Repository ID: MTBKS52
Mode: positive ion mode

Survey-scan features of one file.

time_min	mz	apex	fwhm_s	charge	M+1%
16.57	522.491	5.3e1	5	-	-
16.57	583.581	4.7e1	3	-	-
16.57	498.491	4.3e1	7	-	-
16.57	570.582	4.3e1	5	-	-
16.57	575.523	4.2e1	12	-	-
16.57	508.480	4.1e1	3	-	-
16.57	684.615	3.8e1	4	-	-
16.57	615.541	3.7e1	5	-	-
16.57	338.331	3.7e1	7	-	-
16.57	717.670	2.4e1	7	-	-
16.57	727.678	1.9e1	7	-	-
16.57	464.421	1.6e1	5	-	-
16.57	672.628	4.8e1	7	-	-
16.57	546.494	4.4e1	9	-	-
16.57	470.460	1.9e1	9	-	-
16.57	421.324	1.9e1	3	-	-
16.57	748.733	1.6e1	8	-	-
16.57	754.675	1.2e1	4	-	-
16.57	465.386	1.1e1	5	-	-
16.58	678.669	6.2e1	7	-	-
16.58	603.536	5.0e1	4	-	-
16.58	704.682	3.8e1	5	-	-
16.58	675.647	3.7e1	3	-	-
16.58	566.872	3.7e1	6	-	-
16.58	542.545	3.4e1	9	-	-
16.58	443.321	2.8e1	5	-	-
16.58	469.913	2.2e1	4	-	-
16.59	658.610	6.5e1	16	-	-
16.59	631.571	5.5e1	17	-	-
16.59	600.534	5.1e1	10	-	-
16.59	639.651	3.4e1	7	-	-
16.59	809.800	1.8e1	3	-	-
16.60	638.633	6.6e1	10	-	-
16.60	581.563	6.4e1	14	-	-
16.60	605.561	6.1e1	13	-	-
16.60	597.599	4.6e1	6	-	-
16.60	685.612	2.6e1	8	-	-
16.60	143.069	2.0e1	5	-	-
16.60	486.493	1.9e1	12	-	-
16.61	565.536	5.5e1	7	-	-
16.61	631.581	4.4e1	5	-	-
16.61	498.895	4.2e1	8	-	-
16.61	558.479	3.8e1	5	-	-
16.61	629.567	3.5e1	7	-	-
16.61	547.480	3.3e1	9	-	-
16.62	554.551	6.4e1	8	-	-
16.62	567.539	4.7e1	4	-	-
16.62	700.661	3.5e1	4	-	-
16.62	549.503	3.3e1	4	-	-
16.62	613.519	3.3e1	5	-	-
16.62	533.464	3.0e1	7	-	-
16.62	545.444	2.9e1	5	-	-
16.62	521.480	2.6e1	6	-	-
16.62	584.492	2.4e1	4	-	-
16.62	754.707	1.8e1	5	-	-
16.62	471.332	1.8e1	3	-	-
16.62	457.321	1.6e1	2	-	-
16.62	621.596	6.5e1	5	-	-
16.62	623.626	5.0e1	4	-	-
16.62	651.630	4.5e1	2	-	-
16.62	338.335	3.6e1	5	-	-
16.62	732.708	2.9e1	3	-	-
16.62	685.425	2.7e1	4	-	-
16.62	527.521	2.6e1	9	-	-
16.62	393.293	1.7e1	6	-	-
16.62	454.429	1.4e1	3	-	-
16.63	512.511	4.9e1	7	-	-
16.63	661.636	3.8e1	2	-	-
16.63	496.475	3.5e1	3	-	-
16.63	537.506	3.4e1	5	-	-
16.63	597.478	2.1e1	5	-	-
16.63	102.086	1.6e1	5	-	-
16.64	678.658	5.6e1	3	-	-
16.64	591.552	5.0e1	6	-	-
16.64	659.598	4.6e1	3	-	-
16.64	589.529	4.4e1	5	-	-
16.64	529.400	4.1e1	2	-	-
16.64	485.373	3.2e1	6	-	-
16.64	514.518	2.1e1	3	-	-
16.64	639.533	1.8e1	5	-	-
16.64	715.679	1.6e1	5	-	-
16.65	265.955	5.6e1	4	-	-
16.65	692.695	4.4e1	4	-	-
16.65	397.312	4.2e1	4	-	-
16.65	684.633	3.9e1	9	-	-
16.65	556.568	3.8e1	8	-	-
16.65	675.634	3.3e1	6	-	-
16.65	353.299	3.3e1	5	-	-
16.65	497.465	2.7e1	4	-	-
16.65	326.868	1.8e1	7	-	-
16.65	185.107	1.3e1	4	-	-
16.65	107.965	1.1e1	4	-	-
16.66	575.515	4.1e1	13	-	-
16.66	643.574	3.4e1	4	-	-
16.66	532.470	3.4e1	3	-	-
16.66	353.290	3.2e1	5	-	-
16.66	641.560	3.0e1	7	-	-
16.66	653.657	2.7e1	4	-	-
16.66	746.754	2.4e1	5	-	-
16.66	136.021	2.0e1	3	-	-
